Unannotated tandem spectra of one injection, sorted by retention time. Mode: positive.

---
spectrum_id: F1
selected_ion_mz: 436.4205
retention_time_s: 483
peaks:
  114.1379: 3
  133.0858: 17
  134.0878: 3
  163.0786: 3
  169.1986: 3
  177.1144: 13
  183.9546: 3
  195.1229: 48
  196.1256: 7
  225.2553: 4
  239.1518: 6
  313.3132: 11
  357.3681: 4
  359.3314: 3
  375.3427: 5
  376.3423: 4
  391.3399: 4
  415.3124: 3
  419.3712: 100
  420.3750: 30
  421.3776: 6
  434.1573: 3

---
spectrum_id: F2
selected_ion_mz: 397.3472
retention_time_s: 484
peaks:
  99.0564: 81
  105.0700: 85
  116.9462: 88
  125.1064: 85
  129.0558: 88
  185.0431: 73
  200.1507: 77
  293.2932: 73
  355.2123: 81
  365.2012: 100
  374.1885: 62
  377.3614: 77
  381.3493: 69
  395.2119: 77

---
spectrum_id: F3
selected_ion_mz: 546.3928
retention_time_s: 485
peaks:
  133.0854: 9
  177.1129: 5
  203.1750: 5
  239.1463: 9
  240.1479: 10
  241.1556: 6
  255.2349: 5
  261.0394: 5
  337.8430: 6
  338.1135: 5
  343.3289: 4
  401.2789: 4
  449.3828: 100
  450.3831: 28
  466.4098: 30
  467.4115: 13
  468.4205: 8
  491.8061: 5
  507.4816: 5
  518.9771: 4
  543.3839: 10
  544.4373: 4

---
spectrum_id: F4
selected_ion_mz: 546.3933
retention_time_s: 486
peaks:
  107.0872: 3
  111.1161: 3
  133.0895: 3
  168.1836: 3
  177.1110: 7
  211.2373: 3
  236.0173: 3
  239.1455: 13
  240.1566: 4
  253.0634: 3
  298.2357: 3
  299.2938: 10
  337.1051: 3
  449.3829: 100
  450.3839: 24
  451.3877: 5
  466.4099: 42
  467.4136: 25
  468.4150: 6
  471.3606: 3
  543.3864: 26
  544.4079: 4

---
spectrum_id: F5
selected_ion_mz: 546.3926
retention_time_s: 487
peaks:
  121.1045: 5
  177.1128: 4
  196.1233: 5
  239.1504: 8
  278.2904: 4
  299.2874: 4
  301.2789: 4
  324.8606: 4
  407.3278: 4
  415.7824: 4
  449.2170: 6
  449.3835: 100
  450.3827: 29
  451.3872: 10
  453.3946: 5
  466.4083: 42
  467.4065: 10
  468.4138: 5
  471.3617: 10
  543.3176: 4
  543.3810: 6
  544.3909: 8

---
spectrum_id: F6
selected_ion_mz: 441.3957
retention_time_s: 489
peaks:
  97.0638: 54
  111.0826: 42
  133.0849: 44
  133.1033: 60
  135.0834: 54
  159.1165: 42
  161.1344: 79
  163.1497: 42
  167.0612: 44
  174.0986: 42
  185.1404: 44
  189.1662: 42
  200.1030: 42
  213.1693: 44
  245.1677: 44
  269.8604: 52
  288.2455: 46
  289.2800: 42
  338.1939: 44
  376.0145: 42
  424.3364: 44
  427.3358: 100

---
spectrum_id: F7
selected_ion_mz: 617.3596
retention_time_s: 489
peaks:
  107.0049: 39
  135.0811: 29
  142.9412: 100
  195.0497: 27
  208.9720: 25
  237.0626: 27
  266.2632: 32
  274.1794: 31
  278.2208: 26
  287.1466: 55
  361.2789: 25
  381.8785: 29
  435.8451: 33
  449.3243: 39
  471.3945: 31
  494.4597: 27
  497.3810: 64
  499.3772: 27
  513.3640: 58
  537.4473: 25
  538.4621: 52
  563.8782: 28

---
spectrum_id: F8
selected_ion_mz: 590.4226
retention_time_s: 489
peaks:
  124.9908: 8
  133.0837: 17
  155.1783: 8
  163.1447: 7
  178.1172: 8
  237.2072: 7
  251.1692: 8
  265.1694: 11
  283.1779: 20
  300.3100: 9
  363.2923: 9
  405.3759: 9
  439.7433: 8
  462.6972: 8
  493.4111: 67
  494.4176: 26
  495.4165: 15
  510.4349: 100
  511.4388: 42
  515.3862: 23
  552.4725: 8
  564.8230: 11

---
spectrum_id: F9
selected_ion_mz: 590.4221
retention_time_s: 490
peaks:
  117.0839: 8
  129.0965: 7
  157.1213: 7
  255.2762: 7
  283.1733: 13
  299.2952: 11
  312.2522: 8
  366.1480: 6
  428.8169: 7
  458.2045: 6
  474.7896: 7
  493.4073: 100
  494.4088: 42
  495.4101: 7
  496.4181: 9
  497.9989: 8
  510.4363: 100
  511.4389: 54
  512.4296: 10
  515.3917: 15
  534.2579: 7
  587.4058: 11

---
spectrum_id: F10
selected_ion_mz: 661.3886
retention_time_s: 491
peaks:
  113.1353: 27
  133.0872: 22
  142.9384: 20
  194.0322: 21
  210.1147: 22
  239.0862: 39
  257.0042: 20
  265.1047: 27
  281.2405: 21
  287.1445: 21
  287.1837: 25
  313.2720: 20
  337.2622: 26
  351.2735: 21
  365.1300: 35
  371.2373: 38
  471.0967: 20
  493.3330: 34
  527.3863: 20
  541.4042: 100
  542.4024: 52
  636.2692: 22

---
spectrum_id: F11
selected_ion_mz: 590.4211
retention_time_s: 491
peaks:
  133.0872: 18
  199.1339: 8
  237.2225: 8
  255.2666: 9
  283.1778: 8
  299.2861: 8
  365.1328: 17
  440.7322: 8
  463.9171: 9
  483.3413: 8
  493.4091: 75
  494.4141: 26
  495.4152: 11
  510.4362: 100
  511.4411: 43
  512.4279: 7
  512.4805: 6
  513.4385: 7
  515.3877: 5
  573.4897: 8

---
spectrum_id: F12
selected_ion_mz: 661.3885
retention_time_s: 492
peaks:
  147.1145: 12
  151.0320: 20
  177.0520: 12
  177.1068: 12
  228.9807: 13
  239.0872: 27
  243.1222: 12
  281.0971: 14
  283.1184: 12
  361.2788: 18
  449.3148: 13
  497.3844: 13
  541.4072: 100
  542.2013: 12
  542.4050: 38
  557.4030: 15
  559.4346: 13
  581.3959: 26
  583.5135: 12
  651.4663: 17
  653.4348: 14
  659.4781: 27

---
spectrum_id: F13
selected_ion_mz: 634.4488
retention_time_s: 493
peaks:
  97.0481: 7
  106.0649: 9
  111.1162: 8
  133.0872: 11
  141.1163: 10
  173.0193: 7
  174.1563: 8
  185.1512: 8
  201.0097: 8
  229.1372: 7
  294.9382: 7
  299.3081: 7
  537.4369: 38
  538.4379: 17
  554.3763: 7
  554.4629: 100
  555.4633: 27
  556.4753: 12
  559.4172: 29
  573.3753: 7
  615.5360: 7
  632.9231: 8

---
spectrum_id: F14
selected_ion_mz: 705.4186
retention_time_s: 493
peaks:
  163.0744: 5
  184.0679: 4
  193.0474: 4
  297.1462: 4
  313.2754: 4
  331.1662: 4
  343.1558: 6
  359.2221: 4
  365.1353: 100
  366.1353: 18
  367.1375: 6
  427.2741: 4
  485.3585: 4
  581.4068: 8
  585.4314: 33
  586.4366: 8
  587.4418: 5
  588.4374: 4
  604.4531: 8
  617.3330: 4
  646.2993: 4
  702.4457: 4

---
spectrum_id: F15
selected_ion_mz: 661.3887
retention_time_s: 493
peaks:
  142.9383: 17
  151.0345: 16
  195.0575: 9
  239.0876: 20
  243.1227: 9
  265.1023: 33
  281.0949: 9
  283.1106: 14
  309.1255: 10
  310.1391: 8
  353.1577: 10
  365.1383: 9
  469.3416: 15
  497.3746: 9
  541.4072: 100
  542.4109: 29
  543.4142: 10
  557.4037: 17
  558.4172: 7
  581.4576: 12
  582.4921: 29
  659.4802: 12

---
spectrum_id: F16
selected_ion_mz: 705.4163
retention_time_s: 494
peaks:
  105.0348: 4
  142.9476: 3
  157.1237: 3
  163.0764: 3
  203.0728: 3
  237.0601: 3
  239.0861: 4
  243.1268: 4
  309.1208: 3
  321.2902: 3
  365.1354: 100
  366.1380: 18
  367.1444: 4
  377.2299: 3
  541.4149: 4
  542.4002: 4
  585.4310: 22
  586.4401: 11
  601.4293: 4
  603.4402: 6
  604.4462: 6
  626.5245: 4

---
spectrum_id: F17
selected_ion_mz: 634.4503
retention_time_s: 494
peaks:
  133.0927: 3
  135.1203: 3
  177.1116: 4
  185.1593: 3
  221.1446: 4
  239.1465: 3
  284.0450: 3
  300.2961: 3
  327.2052: 5
  365.1744: 4
  397.2302: 4
  537.4333: 23
  538.4374: 10
  539.4409: 4
  554.4630: 100
  555.4620: 35
  556.4783: 7
  557.4677: 3
  559.4168: 36
  628.4687: 4
  629.9700: 3
  632.5557: 3

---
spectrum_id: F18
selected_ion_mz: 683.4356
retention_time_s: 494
peaks:
  337.1029: 4
  338.1047: 5
  339.1143: 4
  364.0999: 3
  365.1338: 13
  366.1364: 13
  367.1500: 5
  368.1584: 3
  401.2110: 3
  509.4002: 3
  559.4183: 12
  560.4189: 7
  582.4653: 4
  583.4654: 3
  598.4994: 3
  599.4936: 6
  600.4974: 4
  603.4435: 100
  604.4476: 41
  605.4435: 7
  617.3204: 3
  681.4824: 3

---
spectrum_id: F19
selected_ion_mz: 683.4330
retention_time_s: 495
peaks:
  212.2413: 3
  212.9574: 3
  323.9402: 3
  337.1013: 8
  338.1059: 14
  365.1334: 12
  366.1387: 6
  367.1507: 3
  473.3131: 3
  496.7792: 3
  539.4545: 3
  559.4124: 8
  560.4233: 4
  599.4845: 4
  600.4938: 6
  603.4441: 100
  604.4446: 28
  605.4459: 8
  606.4597: 3
  653.0702: 3
  664.5942: 3
  681.4958: 3

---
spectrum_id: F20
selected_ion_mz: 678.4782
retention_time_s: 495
peaks:
  105.0333: 3
  123.0400: 3
  143.1026: 4
  162.9060: 3
  184.0112: 3
  250.1618: 4
  257.2049: 3
  279.9947: 4
  337.1032: 71
  337.1985: 4
  338.1071: 12
  365.1350: 100
  366.1380: 26
  542.3448: 4
  581.4696: 7
  582.4819: 5
  583.4941: 4
  598.4885: 55
  599.4944: 35
  600.4916: 8
  603.4428: 23
  649.9033: 4

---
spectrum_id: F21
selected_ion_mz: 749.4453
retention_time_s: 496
peaks:
  115.1149: 18
  142.9402: 17
  173.1526: 14
  231.1942: 17
  239.0849: 16
  241.2051: 13
  243.1329: 12
  247.1863: 12
  272.7066: 16
  284.1190: 15
  287.1549: 13
  298.7404: 14
  309.2810: 17
  347.2811: 16
  365.1383: 19
  414.8130: 14
  496.3764: 12
  523.3849: 12
  629.4600: 100
  630.4613: 68
  647.4668: 13
  648.4785: 13

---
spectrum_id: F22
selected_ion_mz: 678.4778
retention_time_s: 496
peaks:
  134.1054: 5
  163.0787: 4
  221.1419: 5
  284.2598: 4
  337.1050: 61
  364.9027: 5
  365.0000: 4
  365.1364: 100
  366.1399: 31
  367.1434: 8
  381.2108: 6
  408.2075: 5
  522.2529: 5
  581.4662: 17
  598.3574: 6
  598.4900: 54
  599.4938: 32
  600.5042: 11
  603.4423: 30
  616.8691: 4
  676.4655: 5
  676.5322: 5

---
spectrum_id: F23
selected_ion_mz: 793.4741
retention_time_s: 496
peaks:
  124.0789: 14
  175.9532: 17
  283.1245: 14
  319.2302: 14
  327.1385: 14
  365.1353: 14
  371.8008: 18
  437.7237: 15
  438.3396: 15
  455.2429: 15
  465.2973: 16
  630.4847: 14
  661.3335: 17
  673.4894: 100
  674.4882: 67
  675.4995: 22
  691.4936: 22
  692.4974: 17
  693.5051: 22
  694.5137: 15
  706.3911: 22
  706.6050: 14

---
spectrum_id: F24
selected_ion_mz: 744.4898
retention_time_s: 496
peaks:
  147.1146: 5
  157.0939: 4
  173.1528: 8
  175.1313: 4
  185.1270: 4
  189.0460: 4
  272.0503: 4
  285.1992: 4
  309.1254: 4
  342.3535: 4
  351.2625: 4
  366.3498: 4
  407.3121: 4
  409.3371: 4
  453.7000: 4
  629.4587: 28
  644.5432: 4
  647.4718: 100
  648.4744: 47
  649.4777: 18
  663.4491: 7
  664.4344: 4

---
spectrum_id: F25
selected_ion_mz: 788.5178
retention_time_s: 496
peaks:
  136.0721: 4
  189.0050: 4
  205.1923: 4
  221.1271: 4
  225.0801: 5
  277.2302: 5
  312.9977: 5
  337.1014: 9
  467.3799: 4
  471.3300: 4
  645.3598: 5
  647.4796: 7
  648.5258: 4
  673.4852: 15
  687.5598: 5
  691.4957: 100
  692.4975: 21
  693.5116: 7
  694.5023: 4
  705.3871: 7
  706.3860: 6
  760.2894: 4

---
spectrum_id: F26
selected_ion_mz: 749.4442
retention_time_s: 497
peaks:
  157.1139: 10
  165.0960: 10
  173.1564: 15
  231.1953: 15
  243.1732: 10
  365.1344: 20
  408.1593: 12
  429.2949: 11
  449.3149: 10
  576.8853: 11
  585.4298: 14
  602.5331: 11
  629.4578: 100
  630.4608: 55
  631.4642: 18
  647.4689: 14
  648.4786: 24
  649.4731: 19
  650.4829: 12
  669.5168: 11
  670.6160: 11
  743.0794: 11

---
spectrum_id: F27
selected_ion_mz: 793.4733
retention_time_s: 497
peaks:
  100.0484: 9
  161.1320: 10
  239.0839: 32
  241.1187: 12
  283.1178: 20
  287.1434: 15
  291.1500: 10
  405.3041: 15
  433.8759: 12
  449.3524: 9
  497.4048: 9
  498.3897: 10
  506.9176: 12
  576.4986: 9
  629.4559: 10
  673.4840: 100
  674.4916: 27
  692.5022: 14
  693.5058: 21
  695.5072: 10
  714.5487: 12
  791.2070: 10

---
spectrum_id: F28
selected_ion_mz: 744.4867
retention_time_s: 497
peaks:
  97.1031: 4
  117.0932: 4
  145.0670: 4
  173.1559: 8
  214.1518: 4
  233.1822: 4
  239.0852: 6
  261.2062: 4
  272.1913: 4
  311.2729: 4
  365.1292: 5
  366.1520: 4
  397.3773: 4
  629.4584: 14
  646.3604: 4
  646.5728: 4
  646.8509: 4
  647.4694: 100
  648.4744: 35
  649.4758: 11
  650.4785: 7
  727.4172: 4

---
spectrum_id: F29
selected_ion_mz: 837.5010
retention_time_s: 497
peaks:
  101.0593: 28
  161.0916: 30
  239.0760: 23
  254.9810: 25
  283.1078: 23
  332.1768: 27
  357.2992: 23
  365.1328: 21
  503.3559: 26
  585.4169: 21
  717.5090: 100
  718.5140: 57
  733.4951: 23
  735.5270: 37
  736.5214: 62
  737.5182: 54
  749.4053: 46
  758.5635: 26
  759.6043: 23
  797.0512: 23
  817.0358: 28
  835.5715: 26

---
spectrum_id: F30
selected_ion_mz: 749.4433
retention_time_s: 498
peaks:
  137.0946: 7
  175.1293: 7
  214.1518: 8
  265.1052: 9
  269.7169: 12
  289.2497: 7
  301.0292: 7
  308.2388: 8
  309.1277: 10
  585.4460: 11
  586.4378: 9
  629.4631: 100
  630.4640: 28
  631.4550: 23
  645.4495: 8
  647.4612: 8
  648.4821: 20
  649.4594: 19
  650.4824: 7
  656.4917: 11
  669.5227: 11
  747.5644: 13

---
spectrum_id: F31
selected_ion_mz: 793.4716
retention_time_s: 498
peaks:
  144.9401: 9
  154.9753: 8
  195.0600: 10
  239.0922: 11
  307.1924: 8
  315.2884: 8
  318.2788: 8
  337.1090: 8
  365.1317: 10
  379.9191: 8
  486.2617: 8
  577.1289: 10
  629.4675: 10
  673.4873: 100
  674.4885: 26
  675.4927: 18
  691.4948: 9
  692.4935: 32
  693.5171: 21
  705.3979: 13
  706.3672: 9
  713.5453: 9

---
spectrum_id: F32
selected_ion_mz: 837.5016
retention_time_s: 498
peaks:
  115.1044: 13
  121.0959: 15
  149.1352: 13
  179.0926: 15
  184.8863: 15
  311.8414: 13
  328.1364: 19
  337.1029: 22
  349.2381: 16
  463.9173: 13
  493.3289: 16
  494.3398: 13
  539.1779: 13
  630.4798: 13
  650.3652: 15
  717.5095: 100
  718.5209: 47
  735.5223: 23
  736.5200: 52
  737.5373: 28
  757.5798: 23
  830.6013: 15

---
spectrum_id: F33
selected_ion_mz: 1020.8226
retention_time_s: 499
peaks:
  115.1129: 86
  121.1025: 39
  173.1551: 77
  231.1947: 100
  232.1956: 33
  247.1864: 36
  249.9388: 36
  262.1072: 30
  289.2398: 34
  347.2900: 30
  365.1328: 33
  473.8499: 25
  483.3503: 33
  573.3091: 33
  720.1741: 33
  737.4639: 38
  867.5532: 23
  881.4855: 27
  958.3994: 27
  1004.7432: 42
  1006.8838: 30
  1017.7147: 39

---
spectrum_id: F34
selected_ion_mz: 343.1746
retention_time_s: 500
peaks:
  76.0613: 7
  105.0326: 38
  106.0383: 14
  135.0372: 8
  144.0723: 7
  163.0751: 100
  164.0802: 4
  211.0929: 7
  287.2747: 7
  311.2200: 8
  335.6829: 7
  340.3896: 6
  341.1035: 6
  341.2640: 12
  341.3868: 6

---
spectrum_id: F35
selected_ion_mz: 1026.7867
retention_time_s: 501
peaks:
  133.1056: 61
  173.1475: 61
  211.1131: 61
  587.3141: 64
  756.3467: 58
  941.4009: 58
  1022.8011: 100
  1023.7369: 51
  1023.7921: 45

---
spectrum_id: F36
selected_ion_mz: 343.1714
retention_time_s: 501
peaks:
  105.0333: 34
  106.0383: 7
  139.0758: 8
  148.1219: 5
  163.0749: 100
  164.0795: 12
  261.1101: 7
  291.1973: 8
  327.2015: 6
  341.2711: 11

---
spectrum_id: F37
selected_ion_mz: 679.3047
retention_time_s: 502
peaks:
  117.9914: 2
  121.0696: 2
  190.1136: 2
  207.8067: 2
  219.1004: 1
  243.1978: 2
  267.1465: 1
  320.2932: 1
  336.9957: 1
  337.1047: 39
  338.1074: 9
  339.1093: 2
  341.2174: 1
  361.9898: 2
  365.1366: 100
  366.1401: 25
  367.1410: 2
  380.9815: 2
  387.1813: 1
  478.4315: 2
  552.3370: 1
  574.8809: 2

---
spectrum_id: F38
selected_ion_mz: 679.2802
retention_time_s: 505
peaks:
  107.0851: 4
  121.0871: 3
  163.0786: 2
  177.0864: 3
  179.0019: 3
  184.8888: 3
  199.0945: 3
  243.0923: 3
  248.1405: 3
  253.2184: 4
  266.0717: 3
  298.7201: 3
  337.1030: 45
  337.2401: 3
  338.1055: 12
  365.0871: 3
  365.1355: 100
  365.2770: 3
  366.1420: 29
  367.1388: 10
  462.3336: 3
  558.1465: 3

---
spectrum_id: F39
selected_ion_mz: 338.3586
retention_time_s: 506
peaks:
  95.0833: 57
  97.0658: 50
  111.1141: 52
  114.0867: 50
  125.1298: 62
  128.9542: 62
  137.1314: 67
  149.1303: 81
  153.1539: 50
  154.1299: 50
  182.1979: 60
  191.1817: 62
  198.1866: 69
  233.2307: 55
  245.2239: 55
  247.2301: 79
  292.1618: 57
  296.1826: 76
  303.3053: 93
  305.2508: 52
  305.8938: 64
  321.3192: 100

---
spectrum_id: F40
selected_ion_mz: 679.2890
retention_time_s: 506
peaks:
  91.0557: 4
  106.0384: 4
  135.0788: 3
  172.1313: 4
  206.1676: 4
  243.0987: 4
  263.1673: 3
  281.1472: 4
  337.1056: 42
  337.3207: 4
  338.1041: 12
  339.1025: 5
  365.1375: 100
  366.1361: 30
  367.1396: 7
  378.9275: 3
  383.1971: 4
  421.3477: 3
  599.5057: 3
  600.4457: 3
  659.5602: 3
  676.6147: 4

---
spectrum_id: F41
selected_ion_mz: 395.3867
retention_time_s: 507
peaks:
  91.0550: 34
  105.0713: 38
  119.0858: 38
  121.1035: 40
  133.0991: 85
  134.1044: 33
  135.1181: 29
  143.0843: 40
  145.1020: 100
  147.1153: 79
  157.1022: 26
  159.1164: 79
  173.1286: 34
  201.1607: 37
  227.1767: 45
  241.1932: 34
  243.9551: 28
  255.2083: 55
  273.2526: 30
  275.2744: 42
  289.2885: 77
  393.3027: 37

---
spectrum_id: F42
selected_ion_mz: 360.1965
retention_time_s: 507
peaks:
  78.9266: 2
  86.8682: 2
  105.0342: 21
  106.0374: 2
  118.9654: 2
  123.0445: 2
  157.0017: 2
  163.0752: 100
  163.9890: 2
  164.0795: 11
  165.0755: 2
  221.1241: 3
  247.1706: 2
  289.1719: 2

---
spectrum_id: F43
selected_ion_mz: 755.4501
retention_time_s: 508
peaks:
  117.0710: 4
  117.0925: 4
  161.1369: 5
  174.1615: 7
  202.1135: 5
  207.0363: 4
  233.1911: 4
  319.1838: 5
  337.1051: 5
  365.1351: 100
  366.1373: 30
  367.1442: 5
  413.2660: 8
  457.2770: 5
  499.3886: 4
  507.4098: 4
  640.4941: 5
  744.0819: 5
  751.5823: 6
  752.0737: 8
  752.3838: 5
  752.5181: 4

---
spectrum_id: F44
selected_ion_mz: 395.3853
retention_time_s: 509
peaks:
  105.0675: 62
  111.1192: 35
  113.1338: 31
  119.0899: 35
  131.0852: 42
  133.1009: 49
  144.0914: 31
  145.0992: 55
  148.1364: 33
  157.1005: 78
  159.1157: 100
  160.1188: 31
  186.1374: 36
  193.8965: 30
  195.1252: 47
  201.1629: 45
  213.1605: 52
  227.1790: 29
  256.1792: 34
  289.2824: 71
  301.2870: 41
  327.3130: 37

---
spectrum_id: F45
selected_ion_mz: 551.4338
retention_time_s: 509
peaks:
  115.1110: 33
  173.1531: 47
  231.1929: 38
  233.1658: 22
  241.2081: 20
  251.1818: 25
  270.2153: 30
  272.1944: 31
  282.2923: 19
  295.2229: 26
  328.2634: 19
  365.1334: 24
  539.4936: 24
  539.9146: 46
  540.4105: 98
  540.9095: 39
  541.4377: 23
  542.3844: 22
  548.4250: 85
  548.9299: 100
  549.4274: 40
  549.5056: 28

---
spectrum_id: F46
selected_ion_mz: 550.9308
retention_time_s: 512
peaks:
  115.1114: 34
  117.0968: 16
  173.1547: 52
  214.1561: 12
  232.1856: 11
  241.1957: 12
  243.1753: 20
  251.1926: 11
  298.7513: 12
  301.2203: 13
  328.7643: 11
  330.2343: 19
  539.9118: 59
  540.4172: 82
  540.9111: 30
  541.4080: 17
  542.3900: 61
  542.8904: 28
  543.3908: 17
  548.4249: 100
  548.9271: 99
  549.4244: 25

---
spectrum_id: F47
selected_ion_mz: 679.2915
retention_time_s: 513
peaks:
  98.0950: 3
  115.0744: 4
  283.2748: 4
  337.1041: 54
  337.7991: 3
  338.1079: 9
  354.2236: 4
  364.9010: 3
  365.1358: 100
  365.2923: 3
  366.1368: 24
  366.2126: 4
  367.1410: 3
  415.3488: 3
  502.4012: 3
  506.7560: 3
  553.3795: 3
  636.9413: 3
  674.0233: 4
  676.4517: 3
  676.5821: 3
  677.4585: 3

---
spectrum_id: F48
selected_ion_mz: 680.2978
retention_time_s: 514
peaks:
  107.1366: 1
  177.1314: 2
  199.1535: 2
  202.8576: 2
  296.2749: 2
  337.1046: 47
  338.1055: 14
  339.1114: 4
  365.1374: 100
  366.1393: 25
  366.6579: 2
  367.1457: 2
  368.1481: 2
  467.3710: 2
  469.2987: 2
  497.3556: 2
  543.9204: 2
  647.4038: 2
  677.4560: 2
  677.4918: 2
  677.5813: 2
  678.5997: 2

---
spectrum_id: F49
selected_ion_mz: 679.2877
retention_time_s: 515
peaks:
  107.9697: 2
  110.0582: 2
  197.8397: 2
  239.1713: 2
  269.7299: 2
  336.7367: 2
  337.1040: 48
  338.1063: 14
  338.2746: 2
  344.1733: 2
  356.7806: 3
  365.1353: 100
  366.1416: 28
  367.1400: 8
  368.1483: 2
  377.1955: 2
  383.1512: 2
  397.3812: 2
  657.3817: 2
  663.9541: 2
  676.5847: 2
  677.4274: 2

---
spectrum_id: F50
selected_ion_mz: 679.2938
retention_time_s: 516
peaks:
  107.0975: 3
  121.1156: 3
  138.9821: 3
  172.0009: 3
  190.2234: 3
  281.2439: 3
  337.1036: 47
  338.1086: 17
  339.1120: 4
  363.1713: 3
  364.7075: 3
  364.9810: 3
  365.0281: 3
  365.1355: 100
  365.3153: 3
  366.1392: 21
  367.1407: 5
  495.2473: 3
  628.4094: 3
  661.0573: 3
  676.5881: 3
  677.6108: 5

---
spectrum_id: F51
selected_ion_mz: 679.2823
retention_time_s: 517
peaks:
  197.1243: 3
  209.8265: 3
  231.1884: 3
  282.2550: 3
  292.1889: 3
  309.2800: 3
  321.1940: 3
  325.2012: 3
  326.2347: 3
  336.3389: 3
  337.1044: 57
  338.1068: 8
  365.1358: 100
  365.3265: 3
  366.1386: 14
  367.1353: 6
  368.1548: 3
  592.7767: 3
  593.3674: 3
  600.0898: 3
  676.6179: 5
  677.5778: 3

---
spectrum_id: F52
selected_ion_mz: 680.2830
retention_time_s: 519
peaks:
  117.0731: 3
  119.0846: 3
  183.1329: 3
  210.9108: 3
  243.1729: 7
  275.2009: 3
  284.2595: 3
  309.2726: 3
  311.2093: 3
  337.1043: 66
  338.1051: 19
  339.1070: 6
  365.1365: 100
  365.2048: 3
  366.0374: 3
  366.1398: 22
  377.2299: 3
  480.0548: 3
  537.3920: 3
  612.2054: 3
  661.4402: 3
  678.5247: 4

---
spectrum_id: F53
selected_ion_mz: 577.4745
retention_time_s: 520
peaks:
  115.1093: 49
  157.1241: 22
  163.0761: 22
  173.1530: 50
  214.1517: 25
  227.1978: 57
  241.2092: 28
  243.1753: 22
  261.1114: 38
  269.7203: 25
  298.7323: 25
  307.7570: 26
  337.1084: 27
  356.7901: 23
  365.1345: 38
  366.1670: 23
  568.9331: 100
  569.4341: 85
  569.9295: 33
  571.4183: 70
  571.9202: 36
  575.4400: 30

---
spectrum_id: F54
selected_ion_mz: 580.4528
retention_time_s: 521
peaks:
  115.1114: 29
  142.1148: 19
  173.1555: 42
  211.1102: 19
  255.1650: 29
  272.6966: 22
  298.7408: 19
  359.2608: 19
  385.7897: 28
  406.3093: 19
  445.3233: 27
  568.9313: 70
  569.4315: 91
  569.9307: 20
  570.4366: 27
  571.4057: 42
  571.9117: 40
  572.4147: 29
  577.4536: 94
  577.9471: 100
  578.0269: 22
  578.4536: 53

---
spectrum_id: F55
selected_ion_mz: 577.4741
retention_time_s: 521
peaks:
  115.1132: 25
  173.1531: 87
  174.1546: 22
  231.1942: 18
  232.1965: 14
  233.1759: 22
  243.1788: 19
  269.7172: 21
  289.2361: 14
  327.7591: 18
  328.2546: 18
  337.1072: 38
  366.1335: 19
  568.9326: 100
  569.0223: 16
  569.4326: 62
  569.9332: 59
  570.4294: 24
  571.4220: 38
  571.9202: 29
  572.4016: 15
  575.4627: 18

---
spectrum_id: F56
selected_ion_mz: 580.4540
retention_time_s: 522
peaks:
  115.1117: 39
  117.0889: 32
  173.1515: 33
  214.1586: 34
  231.1914: 13
  233.1761: 18
  241.1926: 19
  269.7175: 14
  298.7336: 30
  336.8496: 13
  348.2776: 18
  370.2647: 16
  568.9292: 66
  569.4346: 59
  569.9355: 51
  571.4116: 35
  571.9123: 27
  572.4091: 24
  577.4507: 100
  577.9481: 97
  578.4459: 34
  578.9494: 41

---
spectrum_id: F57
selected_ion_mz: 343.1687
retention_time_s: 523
peaks:
  105.0331: 73
  106.0367: 19
  128.1426: 7
  163.0740: 100
  164.0788: 30
  192.9452: 9
  195.0944: 9
  280.8804: 7
  282.9302: 8
  301.1444: 7
  341.1512: 7
  341.3968: 5

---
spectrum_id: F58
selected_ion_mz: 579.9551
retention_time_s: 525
peaks:
  115.1115: 14
  117.0938: 11
  173.1541: 18
  175.1318: 12
  231.1920: 7
  233.1766: 8
  255.1599: 8
  267.1529: 7
  269.7226: 10
  330.2406: 9
  337.1050: 7
  417.2961: 8
  536.5833: 10
  568.9351: 27
  569.4348: 29
  569.9272: 9
  571.4050: 13
  571.9079: 13
  577.4482: 100
  577.7734: 7
  577.9495: 55
  578.4471: 24

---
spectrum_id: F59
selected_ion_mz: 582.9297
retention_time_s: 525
peaks:
  113.1331: 11
  115.1150: 10
  118.0994: 11
  129.0761: 11
  159.1340: 11
  173.1187: 10
  267.1604: 10
  279.0572: 11
  301.2129: 30
  330.7682: 10
  388.2814: 17
  562.4945: 15
  567.4533: 10
  571.4076: 23
  572.4026: 18
  573.3847: 11
  579.4213: 10
  579.9178: 81
  580.3405: 10
  580.4272: 100
  580.7021: 12
  580.9251: 45

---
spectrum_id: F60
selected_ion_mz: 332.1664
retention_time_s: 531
peaks:
  105.0338: 32
  106.0341: 3
  149.0599: 100
  150.0643: 14
  151.0987: 6
  184.8929: 6
  205.9163: 4
  233.1911: 5
  330.2369: 4

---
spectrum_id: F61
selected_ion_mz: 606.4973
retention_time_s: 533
peaks:
  115.1120: 27
  117.0889: 29
  159.1354: 22
  173.1533: 42
  175.1331: 21
  261.1071: 23
  291.2107: 19
  301.2185: 31
  365.1375: 67
  366.1457: 27
  367.1418: 15
  385.8129: 16
  394.8046: 16
  472.8589: 15
  597.9510: 100
  598.4532: 49
  598.9514: 29
  599.4542: 21
  600.4318: 54
  600.9268: 15
  603.4203: 16
  604.4129: 22

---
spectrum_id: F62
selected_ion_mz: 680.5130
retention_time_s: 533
peaks:
  242.0332: 2
  251.0480: 5
  327.0770: 9
  328.0803: 2
  337.1035: 64
  338.1072: 17
  341.2650: 3
  365.1349: 100
  366.1381: 31
  367.1447: 6
  368.1497: 2
  383.1395: 17
  384.1454: 2
  385.1510: 2
  439.1992: 7
  495.2694: 3
  607.3942: 3
  662.6149: 2
  663.4536: 27
  664.4544: 18
  665.4552: 5
  677.5283: 3

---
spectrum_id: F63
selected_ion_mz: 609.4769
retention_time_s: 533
peaks:
  115.1115: 11
  117.0915: 10
  125.1286: 10
  134.1122: 12
  173.1532: 12
  270.2174: 11
  278.2970: 11
  295.1601: 12
  330.2260: 10
  385.8129: 11
  423.3618: 45
  424.3555: 21
  521.7435: 11
  579.5813: 11
  597.9508: 24
  598.4549: 35
  600.4294: 17
  600.4707: 11
  600.9283: 17
  606.4664: 100
  606.9662: 98
  607.4670: 64

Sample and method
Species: Homo sapiens
Instrument: maXis
Material: skin swab
Study: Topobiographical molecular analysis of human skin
